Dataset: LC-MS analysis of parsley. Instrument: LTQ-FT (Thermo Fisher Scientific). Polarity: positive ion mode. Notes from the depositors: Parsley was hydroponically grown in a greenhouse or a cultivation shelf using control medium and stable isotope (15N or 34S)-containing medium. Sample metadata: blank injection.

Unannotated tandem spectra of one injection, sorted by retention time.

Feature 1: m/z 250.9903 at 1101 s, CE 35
93.1169 (22),
98.9878 (77),
117.0406 (266),
121.0942 (36),
123.0822 (35),
133.0307 (23),
137.1529 (68),
163.1244 (25),
172.9436 (102),
175.0103 (341),
180.0936 (67),
181.0053 (22),
193.2056 (88),
195.1411 (49),
205.0359 (54),
207.2130 (64),
208.9009 (162),
209.9007 (240),
222.8209 (50),
227.0517 (33),
227.9560 (50),
232.9361 (999),
234.9448 (118)

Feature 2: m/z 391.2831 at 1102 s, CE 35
149.0987 (999),
150.1557 (278),
167.1463 (209),
236.7275 (35),
262.2845 (86),
302.8513 (41),
312.1122 (30),
331.9191 (41),
345.8811 (24),
347.2374 (249),
350.6576 (168),
364.1413 (32),
372.7247 (93),
373.7433 (193),
374.9880 (219),
376.9942 (68),
380.7397 (38)

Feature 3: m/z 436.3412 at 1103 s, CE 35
132.8457 (47),
149.1375 (122),
227.1580 (40),
283.2173 (49),
369.8513 (47),
374.8886 (54),
375.8016 (28),
377.0588 (32),
377.9217 (21),
381.3346 (32),
390.9950 (411),
392.0020 (999),
393.4756 (40),
395.8501 (227),
408.8856 (127),
409.6505 (64),
418.4763 (59),
419.2906 (142),
420.0475 (23)

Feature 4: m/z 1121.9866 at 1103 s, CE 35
455.0277 (22),
646.1808 (77),
647.0580 (26),
654.3774 (37),
666.3797 (58),
678.3685 (28),
758.0483 (52),
766.1449 (73),
767.0351 (43),
777.9584 (148),
836.1188 (25),
858.1001 (46),
877.9965 (208),
878.6324 (38),
879.2694 (97),
890.1268 (317),
890.9473 (42),
897.8573 (24),
971.3235 (52),
990.1456 (999),
991.2698 (136),
1045.4419 (51),
1078.1985 (48),
1090.2739 (35)

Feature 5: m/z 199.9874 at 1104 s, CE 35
83.0395 (24),
97.9928 (22),
108.0623 (25),
111.1131 (38),
158.9819 (999),
182.0941 (77)

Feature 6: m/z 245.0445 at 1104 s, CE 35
95.0475 (31),
118.9289 (26),
145.9437 (32),
153.1985 (61),
154.0232 (34),
155.1890 (123),
156.0063 (38),
169.1077 (50),
171.0632 (67),
187.1658 (95),
189.0295 (41),
191.2444 (71),
198.1933 (92),
199.1297 (29),
201.1387 (51),
202.1760 (78),
213.0560 (35),
215.2222 (44),
217.1501 (46),
221.8189 (74),
227.0419 (999),
229.0126 (73),
232.8995 (83)

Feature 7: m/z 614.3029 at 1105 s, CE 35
298.8529 (235),
420.9396 (999),
534.5585 (65),
555.4894 (327),
567.9767 (603),
569.6605 (156),
572.5669 (400),
578.1157 (88),
585.2153 (290),
586.6518 (184),
595.9782 (923),
596.7861 (166),
604.3391 (50)

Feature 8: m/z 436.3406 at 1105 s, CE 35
148.9486 (32),
260.7218 (25),
391.0337 (999),
418.1822 (27)

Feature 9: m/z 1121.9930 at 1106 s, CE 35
666.0000 (44),
667.2065 (39),
767.2740 (21),
778.1469 (146),
779.1910 (29),
790.1906 (85),
858.1227 (76),
878.2460 (111),
879.1837 (38),
890.1820 (324),
891.3647 (60),
990.0247 (999),
991.3850 (161),
1009.2347 (33)

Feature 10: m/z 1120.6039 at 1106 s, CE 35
878.0789 (999),
1032.3816 (346),
1102.4080 (507)

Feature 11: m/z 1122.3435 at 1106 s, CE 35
566.0957 (26),
666.2284 (67),
678.2042 (44),
768.1844 (23),
778.2254 (88),
779.0022 (45),
790.0795 (48),
878.0151 (261),
879.0471 (119),
890.2485 (389),
970.1024 (46),
990.2754 (999),
991.2632 (126)

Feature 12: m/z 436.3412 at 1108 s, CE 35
149.0780 (84),
278.9140 (28),
389.6518 (30),
391.0191 (999),
394.7936 (45),
408.8783 (26),
413.8446 (37),
417.7768 (38),
427.0101 (21)

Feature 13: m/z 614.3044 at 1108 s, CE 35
348.8721 (351),
459.2719 (509),
462.3939 (257),
557.0078 (285),
559.7086 (205),
569.6257 (165),
570.5301 (481),
572.9615 (747),
579.2104 (600),
587.1627 (274),
595.7896 (999)

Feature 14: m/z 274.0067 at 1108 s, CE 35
121.0636 (136),
149.0435 (158),
159.1416 (125),
165.0798 (48),
172.0347 (48),
176.8963 (62),
191.2366 (97),
201.0916 (66),
226.2413 (137),
228.2192 (53),
231.1241 (136),
232.8689 (778),
243.8615 (65),
244.7297 (69),
246.2892 (65),
246.9786 (114),
250.9629 (172),
255.1866 (999),
256.1138 (471),
257.0350 (33),
263.8658 (63)

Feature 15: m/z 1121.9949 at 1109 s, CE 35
533.8191 (29),
552.2555 (20),
554.3057 (49),
555.1549 (36),
566.0603 (40),
658.4009 (35),
666.2431 (55),
678.0754 (44),
679.0834 (20),
758.0701 (35),
765.9254 (87),
778.2063 (237),
779.2965 (32),
790.0731 (77),
858.1493 (24),
878.2012 (282),
878.9552 (43),
890.1204 (589),
891.1562 (41),
990.1451 (999),
991.2218 (146)

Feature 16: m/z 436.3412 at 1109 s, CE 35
262.0082 (98),
348.3928 (34),
358.2213 (28),
363.2745 (54),
381.3007 (35),
391.2442 (177),
392.0885 (999),
393.9391 (22),
396.9537 (40),
417.3229 (63),
419.1461 (156),
420.2790 (32),
423.1263 (38),
427.7891 (52)

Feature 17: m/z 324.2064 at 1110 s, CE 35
212.0970 (31),
268.1301 (999)

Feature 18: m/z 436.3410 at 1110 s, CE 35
148.9695 (33),
260.7728 (28),
279.0805 (23),
390.3913 (202),
391.0919 (999),
394.9095 (54),
411.0444 (36)

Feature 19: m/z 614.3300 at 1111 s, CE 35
371.1671 (353),
459.2715 (109),
512.3737 (69),
520.1512 (280),
551.0251 (234),
551.9606 (402),
567.0197 (415),
568.1104 (227),
572.7089 (999),
575.8135 (215),
578.1812 (102),
581.5585 (160),
595.5752 (882),
598.2047 (135)

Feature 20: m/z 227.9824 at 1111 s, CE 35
186.9857 (999),
199.8224 (31),
205.0017 (27),
210.0536 (77),
212.1206 (28),
213.0894 (27)

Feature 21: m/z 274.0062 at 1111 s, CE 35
93.0695 (68),
103.9212 (123),
115.0803 (140),
132.1561 (68),
147.0772 (38),
149.1969 (264),
158.9318 (85),
175.0492 (74),
178.1979 (67),
201.1456 (125),
206.9974 (42),
211.0070 (38),
217.1356 (179),
217.9885 (329),
227.2139 (190),
228.0308 (190),
231.8166 (176),
233.0580 (999),
235.9785 (197),
247.0604 (241),
253.2801 (71),
256.0123 (763),
257.2107 (157),
258.1668 (67)

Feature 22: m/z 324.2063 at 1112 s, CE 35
212.0980 (31),
268.1492 (999)

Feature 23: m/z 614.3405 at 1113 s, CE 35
222.8645 (247),
227.1313 (121),
415.2781 (138),
492.8586 (784),
513.5518 (71),
524.3470 (172),
543.9844 (130),
552.5837 (72),
568.1375 (753),
572.7761 (999),
588.3027 (255),
596.0575 (626),
597.0369 (510)

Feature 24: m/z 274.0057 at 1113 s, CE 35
112.0606 (34),
121.0738 (174),
155.1430 (78),
161.1158 (112),
162.8919 (50),
170.9540 (28),
178.2173 (106),
182.0943 (168),
183.0855 (144),
185.2395 (31),
188.0774 (23),
190.0889 (28),
201.1019 (90),
208.1383 (49),
211.0148 (77),
212.0216 (74),
213.1891 (109),
216.9664 (335),
226.2103 (55),
229.9293 (82),
230.9792 (107),
232.9849 (999),
243.8673 (132),
246.7656 (86),
247.9726 (31),
250.9635 (262),
257.1414 (94),
262.1359 (123)

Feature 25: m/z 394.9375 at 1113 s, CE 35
143.1850 (293),
171.2210 (108),
197.1805 (130),
226.2005 (91),
227.1290 (69),
239.2553 (75),
265.0986 (102),
293.1518 (169),
301.2207 (273),
308.1712 (180),
310.9027 (966),
313.8454 (41),
333.0496 (80),
336.8022 (79),
353.8476 (999),
374.8413 (380),
376.3969 (751),
377.3984 (351)

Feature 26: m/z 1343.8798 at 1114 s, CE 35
1344.2593 (999)

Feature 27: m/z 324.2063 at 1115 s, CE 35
212.1695 (29),
268.1877 (999)

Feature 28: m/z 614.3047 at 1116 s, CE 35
499.3561 (146),
510.0323 (161),
545.8139 (142),
569.0345 (260),
571.4933 (87),
572.7006 (270),
573.9477 (77),
578.8536 (82),
592.4425 (116),
595.7791 (999),
596.5302 (987),
597.1982 (173),
599.0740 (112)

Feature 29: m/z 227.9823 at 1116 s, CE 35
147.9075 (26),
186.9728 (999),
209.1694 (36),
209.9743 (90),
212.2361 (30)

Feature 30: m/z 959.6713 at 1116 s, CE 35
879.3107 (736),
913.2553 (999),
946.5069 (964)

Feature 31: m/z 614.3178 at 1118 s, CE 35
356.8682 (177),
553.8508 (244),
555.9316 (257),
567.6989 (430),
569.0158 (147),
572.8173 (999),
578.0311 (105),
593.2160 (176),
595.9324 (196),
610.0703 (455),
612.5523 (267)

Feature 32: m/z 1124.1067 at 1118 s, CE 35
565.9479 (436),
779.3950 (512),
792.3337 (471),
879.1528 (189),
880.4871 (999),
992.1543 (177),
1105.1523 (673)

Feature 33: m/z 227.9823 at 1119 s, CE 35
186.9550 (999),
205.1087 (32),
209.1829 (35),
210.0307 (92),
211.8420 (34)

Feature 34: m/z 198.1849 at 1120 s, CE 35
58.0608 (32),
59.8921 (29),
67.0595 (114),
69.0116 (540),
71.0775 (101),
72.0301 (225),
79.0066 (150),
81.0514 (562),
82.9702 (999),
86.0804 (292),
88.0346 (44),
92.9808 (440),
95.0501 (460),
96.1305 (105),
96.9830 (924),
98.0042 (31),
100.0465 (343),
107.0433 (471),
109.0054 (127),
110.0521 (98),
110.9696 (378),
114.0040 (396),
121.0704 (448),
123.0028 (58),
125.1302 (220),
128.1315 (285),
135.1183 (154),
137.1410 (37),
138.0140 (71),
139.1644 (105),
142.1861 (55),
154.1615 (32),
156.9649 (273),
170.0726 (42),
180.0202 (281),
181.0357 (132)

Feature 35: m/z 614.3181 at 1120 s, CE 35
544.6518 (155),
550.8476 (156),
551.7866 (521),
568.0025 (64),
568.9155 (234),
570.5472 (69),
573.1486 (172),
577.7277 (149),
584.8083 (76),
585.7068 (112),
586.5286 (411),
591.7228 (412),
595.9146 (999),
596.9420 (960)

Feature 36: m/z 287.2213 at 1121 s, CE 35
99.0419 (52),
104.9843 (27),
106.9201 (53),
118.9354 (35),
125.1181 (268),
149.0096 (102),
156.9737 (38),
159.1758 (49),
161.1631 (112),
175.1936 (58),
187.1429 (53),
189.1799 (159),
196.1081 (34),
216.8597 (114),
218.8650 (27),
223.0707 (302),
225.0252 (706),
225.9629 (75),
227.2664 (63),
229.2189 (85),
241.2552 (82),
243.1398 (32),
244.1040 (106),
244.8782 (28),
246.0574 (129),
246.7706 (38),
256.2038 (116),
258.2955 (28),
259.1279 (58),
259.8409 (101),
263.1394 (43),
269.1023 (999),
270.0031 (112),
271.1404 (88),
272.0794 (34),
274.9640 (36)

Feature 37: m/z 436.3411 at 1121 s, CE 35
148.8981 (29),
226.9514 (21),
279.2039 (33),
280.1321 (37),
299.0473 (22),
324.9397 (20),
328.2549 (27),
363.2067 (20),
378.1494 (99),
381.0084 (44),
382.3405 (32),
392.0093 (999),
393.0042 (60),
396.0280 (62),
409.9912 (23),
419.0043 (163),
420.2538 (44),
428.0273 (29)

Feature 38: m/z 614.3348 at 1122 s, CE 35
203.2618 (133),
268.9339 (54),
464.2789 (91),
469.0535 (53),
509.3072 (148),
528.0654 (137),
531.8434 (220),
534.9496 (91),
552.5868 (265),
569.6377 (119),
572.3862 (168),
575.7103 (122),
577.2662 (155),
577.8703 (57),
579.0598 (51),
591.4308 (125),
593.7526 (244),
595.7015 (999),
596.6507 (395),
597.5074 (144)

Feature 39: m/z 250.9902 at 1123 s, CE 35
98.9907 (36),
104.9749 (28),
116.9199 (180),
135.0149 (39),
136.0744 (88),
137.0759 (24),
155.1271 (32),
157.0260 (26),
163.1530 (34),
175.0869 (262),
179.9631 (63),
191.1695 (110),
194.1586 (35),
195.1045 (88),
204.9913 (75),
207.2027 (67),
209.0636 (176),
210.0698 (184),
214.9693 (24),
222.9198 (182),
224.9020 (23),
228.1162 (52),
232.9609 (999),
234.9770 (120)

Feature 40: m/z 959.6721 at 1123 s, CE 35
651.4691 (512),
881.0065 (637),
886.6417 (445),
902.2626 (296),
915.7903 (439),
938.0123 (999),
939.9268 (312)
